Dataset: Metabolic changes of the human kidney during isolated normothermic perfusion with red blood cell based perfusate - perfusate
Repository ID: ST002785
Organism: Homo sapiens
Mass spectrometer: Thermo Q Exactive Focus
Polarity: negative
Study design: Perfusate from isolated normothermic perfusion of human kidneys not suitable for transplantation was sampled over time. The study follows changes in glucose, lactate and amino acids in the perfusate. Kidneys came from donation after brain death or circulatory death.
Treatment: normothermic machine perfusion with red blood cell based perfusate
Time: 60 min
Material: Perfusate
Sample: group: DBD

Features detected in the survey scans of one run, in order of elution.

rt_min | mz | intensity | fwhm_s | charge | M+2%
13.68 | 174.891 | 6.5e4 | 3 | - | -
13.71 | 96.977 | 6.0e4 | 2 | - | -
13.72 | 175.012 | 3.2e4 | 2 | - | -
13.72 | 115.007 | 2.6e5 | 15 | - | -
13.73 | 174.899 | 7.4e4 | 4 | - | -
13.73 | 172.088 | 3.0e4 | 15 | - | -
13.74 | 176.655 | 3.0e4 | 5 | - | -
13.75 | 96.977 | 6.0e4 | 2 | - | -
13.77 | 156.895 | 3.5e4 | 14 | - | -
13.77 | 173.282 | 3.0e4 | 16 | - | -
13.78 | 175.024 | 3.0e4 | 3 | - | -
13.80 | 151.061 | 3.7e4 | 27 | - | -
13.81 | 78.958 | 2.5e5 | 5 | - | -
13.81 | 91.031 | 3.0e4 | 22 | - | -
13.82 | 88.988 | 1.9e5 | 38 | - | -
13.82 | 172.088 | 3.1e4 | 9 | - | -
13.82 | 210.088 | 3.0e4 | 47 | - | -
13.84 | 175.017 | 2.5e5 | 6 | - | -
13.84 | 174.893 | 2.0e5 | 3 | - | -
13.85 | 146.025 | 3.6e4 | 3 | - | -
13.86 | 174.895 | 2.5e5 | 7 | - | -
13.86 | 78.958 | 1.7e5 | 2 | - | -
13.87 | 140.972 | 3.8e4 | 24 | - | -
13.87 | 78.958 | 2.4e5 | 4 | - | -
13.90 | 175.017 | 2.4e5 | 6 | - | -
13.90 | 96.977 | 6.6e4 | 13 | - | -
13.92 | 78.958 | 2.4e5 | 11 | - | -
13.92 | 76.970 | 6.3e4 | 6 | - | -
13.92 | 151.061 | 3.2e4 | 11 | - | -
13.93 | 193.026 | 3.2e4 | 3 | - | -
13.94 | 80.012 | 4.9e4 | 26 | - | -
13.95 | 115.007 | 2.3e5 | 4 | - | -
13.96 | 159.077 | 3.2e4 | 2 | - | -
13.96 | 125.900 | 4.1e4 | 16 | - | -
13.96 | 175.006 | 4.0e4 | 7 | - | -
13.97 | 123.021 | 1.0e5 | 179 | - | -
13.97 | 174.907 | 4.2e4 | 15 | - | -
13.98 | 90.028 | 5.6e4 | 25 | - | -
13.99 | 76.970 | 5.5e4 | 3 | - | -
13.99 | 156.895 | 3.0e4 | 9 | - | -
13.99 | 174.893 | 1.9e5 | 2 | - | -
14.00 | 172.088 | 3.2e4 | 7 | - | -
14.01 | 119.000 | 5.0e4 | 12 | - | -
14.01 | 174.895 | 2.4e5 | 4 | - | -
14.01 | 96.977 | 7.2e4 | 3 | - | -
14.01 | 140.973 | 3.3e4 | 7 | - | -
14.02 | 115.007 | 2.6e5 | 9 | - | -
14.02 | 287.397 | 4.4e4 | 2 | - | -
14.03 | 76.979 | 4.0e4 | 2 | - | -
14.03 | 76.970 | 5.1e4 | 5 | - | -
14.04 | 78.959 | 2.2e5 | 10 | - | -
14.04 | 96.977 | 6.9e4 | 2 | - | -
14.04 | 119.070 | 5.1e4 | 19 | - | -
14.04 | 159.077 | 3.1e4 | 2 | - | -
14.06 | 118.999 | 4.3e4 | 6 | - | -
14.06 | 76.979 | 3.1e4 | 4 | - | -
14.06 | 174.893 | 2.1e5 | 5 | - | -
14.06 | 85.029 | 6.6e4 | 55 | - | -
14.07 | 96.977 | 7.0e4 | 2 | - | -
14.08 | 80.974 | 1.8e5 | 4 | - | -
14.08 | 175.005 | 4.2e4 | 9 | - | -
14.08 | 80.012 | 3.5e4 | 13 | - | -
14.10 | 125.900 | 4.1e4 | 6 | - | -
14.10 | 436.058 | 3.4e4 | 2 | - | -
14.10 | 174.899 | 6.4e4 | 29 | - | -
14.11 | 187.097 | 3.1e4 | 21 | - | -
14.11 | 78.958 | 2.3e5 | 13 | - | -
14.11 | 174.895 | 2.1e5 | 2 | - | -
14.12 | 119.070 | 4.0e4 | 1 | - | -
14.12 | 78.956 | 3.1e4 | 5 | - | -
14.13 | 76.970 | 6.0e4 | 5 | - | -
14.14 | 193.025 | 3.2e4 | 13 | - | -
14.14 | 119.069 | 5.2e4 | 10 | - | -
14.14 | 174.908 | 3.9e4 | 11 | - | -
14.16 | 78.959 | 2.0e5 | 7 | - | -
14.16 | 85.029 | 5.4e4 | 146 | - | -
14.17 | 156.895 | 3.0e4 | 6 | - | -
14.18 | 175.018 | 2.2e5 | 7 | - | -
14.22 | 96.977 | 7.6e4 | 19 | - | -
14.22 | 125.900 | 4.7e4 | 3 | - | -
14.23 | 115.007 | 2.3e5 | 6 | - | -
14.23 | 174.893 | 2.2e5 | 4 | - | -
14.23 | 118.999 | 4.9e4 | 4 | - | -
14.23 | 115.003 | 3.6e4 | 22 | - | -
14.24 | 174.896 | 1.7e5 | 3 | - | -
14.24 | 119.001 | 3.9e4 | 3 | - | -
14.26 | 115.007 | 2.3e5 | 8 | 1 | -
14.26 | 159.077 | 3.2e4 | 5 | - | -
14.27 | 125.900 | 4.4e4 | 6 | - | -
14.28 | 119.069 | 5.3e4 | 10 | - | -
14.28 | 174.907 | 4.2e4 | 13 | - | -
14.28 | 175.018 | 2.2e5 | 10 | - | -
14.30 | 78.958 | 2.4e5 | 7 | - | -
14.33 | 78.958 | 2.3e5 | 1 | - | -
14.33 | 90.028 | 6.1e4 | 8 | - | -
14.35 | 125.900 | 3.9e4 | 5 | - | -
14.36 | 175.021 | 8.7e4 | 2 | - | -
14.36 | 76.970 | 6.8e4 | 4 | - | -
14.36 | 175.005 | 4.0e4 | 11 | - | -
14.39 | 78.958 | 2.3e5 | 5 | - | -
14.41 | 118.999 | 4.9e4 | 9 | - | -
14.42 | 76.970 | 6.2e4 | 5 | - | -
14.43 | 119.000 | 4.6e4 | 1 | - | -
14.44 | 638.005 | 8.0e4 | 216 | - | -
14.44 | 174.894 | 2.1e5 | 12 | - | -
14.44 | 175.006 | 3.3e4 | 8 | - | -
14.46 | 175.020 | 1.8e5 | 5 | - | -
14.47 | 174.891 | 4.3e4 | 3 | - | -
14.47 | 158.127 | 3.4e4 | 6 | - | -
14.47 | 125.900 | 3.5e4 | 7 | - | -
14.48 | 119.000 | 5.2e4 | 6 | - | -
14.50 | 96.977 | 9.7e4 | 6 | - | -
14.51 | 174.907 | 4.5e4 | 7 | - | -
14.51 | 175.017 | 2.0e5 | 2 | - | -
14.51 | 76.970 | 5.9e4 | 7 | - | -
14.53 | 159.077 | 3.4e4 | 2 | - | -
14.53 | 119.070 | 5.0e4 | 6 | - | -
14.56 | 174.895 | 2.1e5 | 3 | - | -
14.56 | 119.000 | 5.1e4 | 4 | - | -
14.56 | 156.893 | 3.1e4 | 10 | - | -
14.59 | 175.004 | 3.8e4 | 4 | - | -
14.59 | 130.060 | 3.5e4 | 5 | - | -
14.59 | 174.895 | 2.0e5 | 4 | - | -
14.59 | 175.015 | 7.2e4 | 1 | - | -
14.60 | 96.977 | 8.0e4 | 5 | - | -
14.61 | 193.024 | 3.0e4 | 10 | - | -
14.62 | 76.970 | 5.7e4 | 2 | - | -
14.62 | 78.958 | 2.2e5 | 4 | - | -
14.63 | 174.892 | 1.8e5 | 4 | - | -
14.63 | 118.999 | 4.1e4 | 4 | - | -
14.64 | 119.069 | 5.3e4 | 5 | - | -
14.64 | 175.004 | 4.5e4 | 1 | - | -
14.67 | 175.005 | 3.8e4 | 7 | - | -
14.67 | 96.977 | 7.9e4 | 7 | - | -
14.68 | 175.018 | 2.1e5 | 4 | - | -
14.68 | 76.970 | 5.5e4 | 7 | - | -
14.69 | 115.007 | 2.4e5 | 33 | - | -
14.69 | 156.894 | 3.3e4 | 13 | - | -
14.71 | 78.959 | 1.5e5 | 4 | - | -
14.72 | 175.020 | 1.9e5 | 3 | - | -
14.72 | 125.900 | 4.1e4 | 18 | - | -
14.72 | 174.907 | 3.7e4 | 6 | - | -
14.73 | 174.894 | 2.1e5 | 9 | - | -
14.73 | 119.000 | 5.3e4 | 4 | - | -
14.74 | 193.025 | 3.1e4 | 6 | - | -
14.77 | 76.970 | 5.9e4 | 4 | - | -
14.79 | 78.958 | 2.1e5 | 10 | - | -
14.79 | 140.986 | 6.8e4 | 85 | - | -
14.80 | 193.025 | 3.2e4 | 8 | - | -
14.81 | 174.899 | 5.7e4 | 19 | - | -
14.83 | 119.000 | 5.2e4 | 6 | - | -
14.83 | 76.970 | 5.1e4 | 2 | - | -
14.83 | 156.893 | 3.2e4 | 25 | - | -
14.83 | 105.019 | 1.2e5 | 150 | - | -
14.83 | 90.028 | 6.4e4 | 38 | - | -
14.84 | 174.907 | 3.8e4 | 25 | - | -
14.85 | 272.887 | 1.3e5 | 287 | - | -
14.85 | 119.070 | 5.2e4 | 10 | - | -
14.85 | 159.077 | 3.5e4 | 7 | - | -
14.89 | 125.900 | 3.8e4 | 9 | - | -
14.91 | 76.970 | 6.4e4 | 5 | - | -
14.92 | 96.977 | 7.6e4 | 14 | - | -
14.93 | 78.959 | 1.7e5 | 14 | - | -
14.94 | 156.894 | 3.0e4 | 33 | - | -
14.95 | 175.006 | 4.5e4 | 16 | - | -
15.00 | 76.970 | 5.0e4 | 4 | - | -
15.02 | 115.007 | 2.2e5 | 13 | 1 | -
15.02 | 193.025 | 3.1e4 | 9 | - | -
15.03 | 175.019 | 1.9e5 | 12 | - | -
15.03 | 119.069 | 5.5e4 | 2 | - | -
15.04 | 78.958 | 1.0e5 | 2 | - | -
15.05 | 174.895 | 1.9e5 | 7 | - | -
15.05 | 175.017 | 1.7e5 | 1 | - | -
15.06 | 76.970 | 6.0e4 | 2 | - | -
15.11 | 159.077 | 3.2e4 | 7 | - | -
15.13 | 76.970 | 5.9e4 | 7 | - | -
15.13 | 96.977 | 8.1e4 | 10 | - | -
15.14 | 175.017 | 1.7e5 | 5 | - | -
15.14 | 175.022 | 4.6e4 | 3 | - | -
15.14 | 78.958 | 1.9e5 | 8 | - | -
15.14 | 125.900 | 3.8e4 | 13 | - | -
15.21 | 78.958 | 2.0e5 | 7 | - | -
15.21 | 119.069 | 5.6e4 | 13 | - | -
15.23 | 76.970 | 5.7e4 | 9 | - | -
15.24 | 111.008 | 6.4e4 | 291 | - | -
15.25 | 78.959 | 1.3e5 | 8 | - | -
15.25 | 125.900 | 3.3e4 | 5 | - | -
15.25 | 78.958 | 1.9e5 | 26 | - | -
15.26 | 174.907 | 3.6e4 | 19 | - | -
15.28 | 115.007 | 2.2e5 | 17 | - | -
15.28 | 196.903 | 3.1e4 | 10 | - | -
15.30 | 96.977 | 8.4e4 | 13 | - | -
15.30 | 174.899 | 5.6e4 | 15 | - | -
15.33 | 119.000 | 5.0e4 | 7 | - | -
15.34 | 136.991 | 6.0e4 | 150 | - | -
15.35 | 125.900 | 3.6e4 | 7 | - | -
15.37 | 105.019 | 1.4e5 | 45 | - | -
15.37 | 293.176 | 3.0e4 | 1 | - | -
15.38 | 175.017 | 1.8e5 | 12 | - | -
15.40 | 78.958 | 1.2e5 | 2 | - | -
15.40 | 98.967 | 4.9e4 | 56 | - | -
15.40 | 76.970 | 6.1e4 | 5 | - | -
15.44 | 76.970 | 5.4e4 | 2 | - | -
15.45 | 125.900 | 3.1e4 | 9 | - | -
15.47 | 174.899 | 5.8e4 | 11 | - | -
15.47 | 193.025 | 3.0e4 | 26 | - | -
15.49 | 76.970 | 5.6e4 | 3 | - | -
15.50 | 174.899 | 4.9e4 | 7 | - | -
15.51 | 583.974 | 5.8e4 | 24 | - | -
15.52 | 119.070 | 5.0e4 | 6 | - | -
15.52 | 125.900 | 3.7e4 | 2 | - | -
15.56 | 125.900 | 3.5e4 | 4 | - | -
15.59 | 113.024 | 3.0e4 | 46 | - | -
15.60 | 358.905 | 4.7e4 | 223 | - | -
15.60 | 199.957 | 3.1e4 | 26 | - | -
15.65 | 115.007 | 2.1e5 | 23 | - | -
15.65 | 175.019 | 1.7e5 | 8 | - | -
15.65 | 78.958 | 1.8e5 | 10 | - | -
15.65 | 125.900 | 4.5e4 | 4 | - | -
15.67 | 76.970 | 6.8e4 | 11 | - | -
15.67 | 78.958 | 1.7e5 | 8 | - | -
15.67 | 196.903 | 4.2e4 | 20 | - | -
15.68 | 174.893 | 1.6e5 | 12 | - | -
15.68 | 175.005 | 3.9e4 | 5 | - | -
15.71 | 193.026 | 3.1e4 | 8 | - | -
15.72 | 151.061 | 4.8e4 | 242 | - | -
15.75 | 125.900 | 3.1e4 | 6 | - | -
15.76 | 78.958 | 1.5e5 | 5 | - | -
15.77 | 76.970 | 6.3e4 | 6 | - | -
15.79 | 78.958 | 1.7e5 | 7 | - | -
15.80 | 138.019 | 6.8e4 | 454 | - | -
15.80 | 196.903 | 4.2e4 | 6 | - | -
15.83 | 96.977 | 9.0e4 | 31 | - | -
15.85 | 115.007 | 2.1e5 | 4 | - | -
15.85 | 174.899 | 5.4e4 | 27 | - | -
15.86 | 174.893 | 1.6e5 | 6 | - | -
15.86 | 162.982 | 7.7e4 | 605 | - | -
15.87 | 78.958 | 1.6e5 | 7 | - | -
15.87 | 76.970 | 5.8e4 | 5 | - | -
15.92 | 120.035 | 1.8e5 | 432 | - | -
15.93 | 196.903 | 4.6e4 | 10 | - | -
15.93 | 174.108 | 3.7e4 | 19 | - | -
15.93 | 125.900 | 3.1e4 | 13 | - | -
15.94 | 119.001 | 5.2e4 | 11 | - | -
15.94 | 174.907 | 4.0e4 | 22 | - | -
15.95 | 131.082 | 2.7e5 | 25 | - | -
15.95 | 119.070 | 5.5e4 | 16 | - | -
15.96 | 78.958 | 1.7e5 | 4 | - | -
15.96 | 90.028 | 6.5e4 | 64 | - | -
15.97 | 140.986 | 8.2e4 | 75 | - | -
15.97 | 159.077 | 3.4e4 | 19 | - | -
15.99 | 80.974 | 1.2e5 | 172 | - | -
16.00 | 174.893 | 1.3e5 | 5 | - | -
16.01 | 76.970 | 6.7e4 | 7 | - | -
16.01 | 115.007 | 2.0e5 | 35 | 1 | -
16.03 | 118.999 | 5.3e4 | 3 | - | -
16.03 | 140.120 | 6.1e4 | 20 | - | -
16.03 | 125.900 | 3.1e4 | 8 | - | -
16.04 | 183.130 | 1.6e5 | 22 | - | -
16.04 | 156.895 | 3.0e4 | 30 | - | -
16.06 | 175.019 | 1.6e5 | 19 | - | -
16.06 | 78.958 | 1.6e5 | 6 | - | -
16.10 | 174.893 | 1.4e5 | 3 | - | -
16.10 | 175.017 | 1.4e5 | 11 | - | -
16.10 | 174.899 | 4.7e4 | 9 | - | -
16.13 | 175.020 | 1.1e5 | 4 | - | -
16.13 | 76.970 | 6.9e4 | 5 | - | -
16.15 | 125.900 | 3.2e4 | 11 | - | -
16.16 | 119.000 | 5.0e4 | 5 | - | -
16.18 | 174.893 | 1.4e5 | 2 | - | -
16.19 | 119.069 | 5.4e4 | 5 | - | -
16.22 | 88.040 | 7.5e4 | 113 | - | -
16.23 | 101.024 | 1.3e5 | 412 | - | -
16.24 | 78.958 | 1.5e5 | 5 | - | -
16.25 | 96.977 | 8.9e4 | 41 | - | -
16.26 | 159.077 | 3.2e4 | 8 | - | -
16.28 | 151.040 | 3.9e4 | 132 | - | -
16.30 | 78.958 | 1.6e5 | 9 | - | -
16.30 | 174.896 | 1.3e5 | 3 | - | -
16.32 | 76.970 | 7.1e4 | 9 | - | -
16.32 | 175.019 | 1.5e5 | 2 | - | -
16.32 | 174.899 | 4.1e4 | 12 | - | -
16.35 | 76.970 | 5.8e4 | 3 | - | -
16.35 | 156.895 | 3.2e4 | 7 | - | -
16.36 | 175.018 | 1.5e5 | 3 | - | -
16.36 | 119.069 | 5.4e4 | 3 | - | -
16.36 | 159.077 | 3.1e4 | 4 | - | -
16.36 | 125.900 | 3.1e4 | 8 | - | -
16.39 | 78.958 | 1.5e5 | 12 | - | -
16.39 | 118.999 | 5.1e4 | 7 | - | -
16.42 | 76.970 | 6.6e4 | 5 | - | -
16.42 | 119.070 | 5.0e4 | 4 | - | -
16.42 | 119.001 | 4.7e4 | 1 | - | -
16.43 | 175.019 | 1.5e5 | 4 | - | -
16.44 | 118.999 | 5.2e4 | 2 | - | -
16.47 | 85.999 | 3.1e4 | 25 | - | -
16.47 | 105.019 | 1.4e5 | 201 | - | -
16.47 | 140.986 | 7.9e4 | 19 | - | -
16.48 | 174.895 | 1.6e5 | 4 | - | -
16.48 | 119.000 | 5.3e4 | 7 | - | -
16.48 | 125.900 | 3.4e4 | 8 | - | -
16.49 | 78.958 | 1.8e5 | 5 | - | -
16.51 | 174.893 | 1.4e5 | 2 | - | -
16.51 | 76.970 | 6.0e4 | 4 | - | -
16.51 | 183.004 | 3.0e4 | 94 | - | -
16.54 | 115.007 | 2.1e5 | 9 | - | -
16.54 | 90.027 | 6.9e4 | 178 | - | -
16.55 | 125.900 | 3.8e4 | 13 | - | -
16.57 | 175.018 | 1.6e5 | 7 | - | -
16.57 | 119.069 | 5.7e4 | 7 | - | -
16.59 | 76.970 | 5.9e4 | 7 | - | -
16.60 | 175.005 | 3.2e4 | 8 | - | -
16.65 | 174.893 | 1.4e5 | 6 | - | -
16.67 | 115.007 | 2.1e5 | 5 | - | -
16.70 | 175.018 | 1.5e5 | 5 | - | -
16.70 | 119.069 | 5.3e4 | 4 | - | -
16.72 | 78.958 | 1.6e5 | 10 | - | -
16.73 | 193.026 | 3.2e4 | 55 | - | -
16.74 | 78.959 | 9.9e4 | 3 | - | -
16.75 | 115.007 | 1.9e5 | 3 | - | -
16.75 | 174.894 | 1.5e5 | 6 | - | -
16.75 | 118.999 | 5.3e4 | 5 | - | -
16.75 | 181.071 | 4.6e4 | 2 | - | -
16.75 | 130.060 | 3.0e4 | 8 | - | -
16.77 | 76.970 | 6.3e4 | 9 | - | -
16.77 | 174.890 | 3.1e4 | 3 | - | -
16.77 | 119.001 | 5.0e4 | 3 | - | -
16.80 | 175.018 | 1.5e5 | 5 | - | -
16.80 | 119.070 | 5.6e4 | 5 | - | -
16.80 | 174.899 | 4.6e4 | 6 | - | -
16.82 | 125.900 | 3.7e4 | 4 | - | -
16.83 | 118.999 | 5.4e4 | 7 | - | -
16.83 | 175.020 | 1.1e5 | 3 | - | -
16.83 | 119.071 | 4.2e4 | 3 | - | -
16.85 | 78.958 | 1.4e5 | 7 | - | -
16.88 | 76.970 | 6.4e4 | 8 | - | -
16.88 | 122.025 | 3.6e4 | 160 | - | -
16.90 | 115.007 | 2.2e5 | 47 | 1 | -
16.90 | 174.895 | 1.3e5 | 2 | - | -
16.91 | 175.019 | 1.4e5 | 3 | - | -
16.91 | 234.975 | 1.0e5 | 394 | - | -
16.91 | 119.070 | 5.2e4 | 3 | - | -
16.93 | 174.893 | 1.4e5 | 3 | - | -
16.94 | 175.017 | 1.2e5 | 2 | - | -
16.94 | 119.069 | 4.8e4 | 2 | - | -
16.94 | 118.999 | 5.2e4 | 3 | - | -
16.95 | 78.958 | 1.4e5 | 8 | - | -
16.95 | 125.900 | 3.5e4 | 7 | - | -
16.97 | 119.001 | 5.0e4 | 7 | - | -
16.98 | 125.900 | 3.2e4 | 14 | - | -
16.98 | 76.970 | 6.4e4 | 5 | - | -
16.99 | 119.070 | 5.0e4 | 4 | - | -
16.99 | 174.899 | 3.7e4 | 5 | - | -
17.02 | 119.069 | 4.5e4 | 4 | - | -
17.02 | 140.986 | 8.6e4 | 56 | - | -
17.03 | 118.999 | 4.5e4 | 4 | - | -
17.05 | 119.070 | 5.2e4 | 2 | - | -
17.06 | 175.017 | 1.4e5 | 2 | - | -
17.08 | 193.023 | 3.4e4 | 123 | - | -
17.09 | 159.077 | 3.0e4 | 39 | - | -
17.11 | 175.019 | 1.4e5 | 5 | - | -
17.12 | 78.958 | 1.4e5 | 6 | - | -
17.12 | 175.006 | 3.2e4 | 4 | - | -
17.12 | 95.980 | 1.5e5 | 219 | - | -
17.12 | 174.894 | 1.5e5 | 18 | - | -
17.13 | 119.000 | 5.3e4 | 7 | - | -
17.14 | 118.999 | 5.0e4 | 4 | - | -
17.14 | 175.016 | 1.0e5 | 7 | - | -
17.18 | 125.900 | 3.2e4 | 6 | - | -
17.20 | 78.958 | 1.3e5 | 8 | - | -
17.22 | 130.060 | 3.0e4 | 11 | - | -
17.24 | 193.026 | 3.2e4 | 23 | - | -
17.25 | 78.958 | 1.5e5 | 10 | - | -
17.25 | 76.970 | 7.2e4 | 3 | - | -
17.27 | 175.019 | 1.4e5 | 5 | - | -
17.30 | 125.900 | 3.8e4 | 4 | - | -
17.31 | 175.017 | 1.2e5 | 3 | - | -
17.31 | 175.018 | 1.4e5 | 10 | - | -
17.33 | 118.999 | 4.9e4 | 6 | - | -
17.34 | 85.029 | 5.3e4 | 147 | - | -
17.35 | 119.069 | 5.5e4 | 6 | - | -
17.36 | 125.900 | 3.0e4 | 4 | - | -
17.37 | 174.893 | 1.2e5 | 2 | - | -
17.39 | 125.900 | 3.0e4 | 9 | - | -
17.40 | 78.958 | 1.4e5 | 9 | - | -
17.40 | 119.070 | 5.2e4 | 2 | - | -
17.45 | 78.958 | 1.5e5 | 8 | - | -
17.47 | 143.071 | 6.9e4 | 350 | - | -
17.48 | 174.894 | 1.4e5 | 6 | - | -
17.48 | 119.000 | 5.1e4 | 10 | - | -
17.49 | 76.970 | 7.1e4 | 17 | - | -
17.50 | 78.958 | 1.4e5 | 8 | - | -
17.53 | 175.017 | 1.3e5 | 5 | - | -
17.53 | 119.069 | 5.2e4 | 5 | - | -
17.54 | 125.900 | 3.0e4 | 5 | - | -
17.55 | 175.020 | 1.2e5 | 4 | - | -
17.55 | 119.070 | 4.8e4 | 5 | - | -
17.56 | 115.007 | 1.8e5 | 9 | 1 | -
17.57 | 76.970 | 6.5e4 | 5 | - | -
17.57 | 78.958 | 1.4e5 | 7 | - | -
